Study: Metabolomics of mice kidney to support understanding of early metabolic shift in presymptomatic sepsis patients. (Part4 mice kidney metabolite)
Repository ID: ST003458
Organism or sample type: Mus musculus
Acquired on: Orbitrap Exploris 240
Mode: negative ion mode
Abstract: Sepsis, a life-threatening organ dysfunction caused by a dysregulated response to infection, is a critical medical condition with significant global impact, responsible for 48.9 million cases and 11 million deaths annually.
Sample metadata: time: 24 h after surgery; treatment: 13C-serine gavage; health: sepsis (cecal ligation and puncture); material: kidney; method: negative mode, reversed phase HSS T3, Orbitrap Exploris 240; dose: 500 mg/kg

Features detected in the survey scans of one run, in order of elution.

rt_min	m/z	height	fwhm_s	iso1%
4.58	341.954	1.0e5	3	-
4.58	303.913	9.8e4	9	-
4.58	248.904	9.3e4	9	-
4.58	257.914	8.9e4	37	-
4.58	286.928	8.5e4	4	-
4.58	276.899	8.2e4	4	-
4.58	346.056	6.4e4	3	-
4.58	364.981	5.2e4	3	-
4.58	318.938	5.0e4	3	-
4.58	331.926	4.4e4	3	-
4.58	396.881	4.3e4	3	-
4.58	442.886	4.3e4	3	-
4.58	220.909	4.1e4	10	-
4.59	248.925	1.5e5	5	-
4.60	250.922	1.1e5	5	-
4.62	289.068	2.9e5	3	-
4.62	403.904	1.8e5	3	13
4.62	281.114	1.7e5	3	-
4.62	356.000	1.6e5	3	-
4.62	407.052	1.5e5	3	-
4.62	359.031	1.0e5	3	-
4.62	357.997	8.9e4	3	-
4.62	366.028	8.7e4	3	-
4.62	187.109	6.9e4	2	-
4.62	407.898	6.3e4	3	-
4.62	376.057	6.2e4	3	-
4.62	445.943	5.5e4	3	-
4.62	375.960	5.2e4	3	-
4.62	321.049	4.5e4	3	-
4.63	359.109	3.0e5	3	-
4.63	371.921	9.1e4	3	-
4.63	390.933	8.3e4	3	-
4.63	342.987	8.2e4	3	-
4.63	113.989	7.9e4	8	-
4.63	200.056	7.6e4	3	-
4.63	365.932	6.0e4	3	-
4.63	129.019	6.0e4	3	-
4.63	158.925	4.3e4	3	-
4.64	305.968	1.2e5	4	-
4.64	295.939	1.1e5	4	-
4.64	285.910	7.3e4	5	-
4.64	364.003	7.3e4	3	-
4.64	343.946	6.2e4	3	-
4.64	353.974	5.6e4	3	-
4.64	240.913	5.1e4	4	-
4.64	287.907	4.6e4	3	-
4.64	345.943	4.6e4	3	-
4.65	103.040	1.4e5	5	-
4.66	276.102	8.6e4	3	-
4.67	336.168	1.6e5	3	16
4.67	435.985	5.2e4	2	-
4.67	344.031	5.0e4	3	-
4.67	371.082	4.7e4	3	-
4.67	345.039	4.4e4	3	-
4.68	393.039	7.5e4	3	-
4.68	286.888	7.1e4	3	-
4.68	250.911	4.5e4	3	-
4.68	288.885	4.5e4	3	-
4.69	403.068	1.1e5	3	-
4.69	383.011	8.7e4	3	-
4.69	159.030	8.3e4	4	-
4.69	358.070	7.0e4	3	-
4.69	102.934	6.6e4	118	-
4.69	385.007	5.8e4	3	-
4.69	339.929	5.7e4	4	-
4.69	349.958	5.1e4	4	-
4.69	494.790	5.0e4	37	-
4.71	319.987	5.1e4	2	-
4.71	332.146	4.3e4	3	-
4.72	227.905	1.1e5	3	-
4.72	229.902	7.3e4	4	-
4.73	155.874	3.0e5	21	-
4.73	161.850	1.9e5	15	-
4.73	157.872	1.8e5	25	-
4.73	163.847	1.7e5	18	-
4.73	307.856	1.2e5	36	-
4.73	237.934	1.0e5	3	-
4.73	326.830	9.1e4	26	-
4.73	247.962	7.2e4	4	-
4.73	265.851	6.5e4	26	-
4.73	159.869	4.5e4	10	-
4.74	258.182	3.1e5	3	-
4.74	229.874	2.6e5	35	-
4.74	136.910	1.6e5	25	-
4.74	256.955	1.3e5	31	-
4.74	128.878	1.2e5	26	-
4.74	172.868	1.1e5	27	-
4.74	161.046	1.1e5	4	-
4.74	193.877	5.9e4	14	-
4.74	275.880	5.2e4	35	-
4.74	213.124	4.8e4	3	-
4.74	125.899	4.5e4	18	-
4.74	344.866	4.1e4	12	-
4.75	201.088	7.9e4	3	-
4.75	204.981	6.1e4	3	-
4.75	249.934	4.1e4	4	-
4.76	376.057	2.7e5	3	-
4.76	187.109	1.8e5	3	-
4.76	249.091	1.4e5	3	-
4.76	331.060	9.2e4	3	-
